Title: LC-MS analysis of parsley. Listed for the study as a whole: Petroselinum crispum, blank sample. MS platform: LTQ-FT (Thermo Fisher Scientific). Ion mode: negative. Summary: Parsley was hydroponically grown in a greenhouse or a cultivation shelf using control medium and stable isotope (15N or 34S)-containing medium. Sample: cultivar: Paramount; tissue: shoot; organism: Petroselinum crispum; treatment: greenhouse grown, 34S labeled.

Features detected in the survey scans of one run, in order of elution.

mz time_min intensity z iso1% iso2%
613.907 50.06 2.3e4 - - -
480.454 50.06 1.8e4 - - -
1392.820 50.06 1.7e4 - - -
635.257 50.09 9.1e4 1 28 -
607.204 50.09 4.9e4 1 29 -
681.158 50.09 3.3e4 - - -
453.104 50.09 2.9e4 - - -
1107.357 50.09 2.7e4 1 63 -
736.125 50.09 2.4e4 - - -
1343.355 50.09 1.9e4 1 65 -
709.199 50.12 9.0e4 1 31 7
1313.344 50.12 2.3e4 1 67 -
905.440 50.12 2.0e4 1 57 -
777.225 50.19 4.7e4 1 32 -
767.410 50.19 3.3e4 1 41 -
689.173 50.23 5.7e4 1 34 -
593.282 50.23 3.9e4 1 29 -
1005.477 50.23 2.5e4 - - -
607.335 50.23 2.2e4 1 37 -
547.277 50.23 2.0e4 - - -
639.230 50.23 1.8e4 1 47 -
563.141 50.26 3.8e4 1 31 -
1127.384 50.26 3.4e4 1 58 19
591.173 50.26 3.3e4 - - -
581.603 50.26 2.4e4 - - -
689.303 50.26 2.4e4 1 36 -
915.446 50.30 7.0e4 1 48 -
445.208 50.30 2.9e4 1 23 -
1203.363 50.30 2.5e4 1 58 -
941.461 50.30 2.4e4 1 56 -
1117.364 50.30 2.0e4 1 82 22
489.104 50.30 2.0e4 - - -
519.318 50.34 2.9e4 1 21 -
1117.546 50.34 2.8e4 1 58 -
565.324 50.37 4.0e4 1 21 -
1093.343 50.37 3.2e4 1 52 -
1179.344 50.37 2.7e4 1 54 -
607.167 50.41 6.3e4 1 30 -
443.193 50.41 5.9e4 1 26 -
1343.319 50.41 3.7e4 1 68 32
1257.318 50.41 2.0e4 1 72 -
581.636 50.41 1.7e4 - - -
681.371 50.44 9.4e4 1 32 8
653.173 50.44 7.9e4 1 25 -
965.331 50.47 8.2e4 1 45 -
999.300 50.47 6.4e4 1 51 17
633.183 50.47 4.8e4 1 37 -
994.196 50.47 2.3e4 2 73 -
1125.274 50.50 5.1e4 1 61 -
703.282 50.50 4.6e4 1 44 -
961.300 50.50 4.6e4 1 50 -
613.251 50.50 3.5e4 1 28 -
753.392 50.50 2.9e4 1 28 -
613.929 50.50 2.3e4 - - -
951.195 50.50 2.2e4 2 70 -
973.227 50.50 2.1e4 1 56 -
1229.416 50.50 1.8e4 1 58 -
491.214 50.53 9.7e4 1 22 -
553.215 50.57 1.1e5 - - -
1197.260 50.57 8.3e4 1 55 -
1009.322 50.57 4.0e4 1 58 -
1097.410 50.57 3.1e4 1 55 -
581.599 50.57 2.9e4 - - -
526.208 50.57 2.9e4 - - -
650.019 50.57 2.5e4 - - -
1253.752 50.57 2.5e4 1 42 -
625.309 50.57 2.4e4 - - -
373.187 50.57 2.2e4 - - -
1210.249 50.57 2.0e4 2 102 -
935.283 50.61 1.1e5 1 48 16
481.172 50.61 6.2e4 1 22 -
1071.321 50.61 6.0e4 1 55 22
999.281 50.61 3.4e4 1 70 -
842.174 50.61 2.6e4 2 77 -
699.179 50.61 2.5e4 1 27 -
1101.225 50.61 2.5e4 2 104 -
1035.144 50.61 2.4e4 - - -
1207.281 50.61 1.9e4 1 55 -
939.314 50.65 6.7e4 1 53 16
1035.163 50.65 6.5e4 1 73 25
1360.282 50.65 4.6e4 2 147 -
421.209 50.65 4.2e4 1 18 -
526.239 50.65 3.2e4 - - -
650.057 50.65 3.1e4 - - -
1035.253 50.65 2.4e4 1 55 -
480.477 50.65 1.9e4 - - -
552.534 50.65 1.9e4 - - -
1051.200 50.65 1.8e4 1 56 -
311.057 50.68 9.0e4 1 18 -
1403.283 50.68 6.2e4 2 139 -
1144.227 50.68 5.1e4 2 101 -
885.174 50.68 3.4e4 2 73 -
581.628 50.68 3.4e4 - - -
1418.289 50.68 3.0e4 2 112 -
689.173 50.68 2.6e4 - - -
975.316 50.72 3.8e4 1 65 19
739.189 50.72 2.8e4 1 39 -
526.222 50.72 2.2e4 - - -
736.724 50.72 2.1e4 - - -
581.609 50.72 2.1e4 - - -
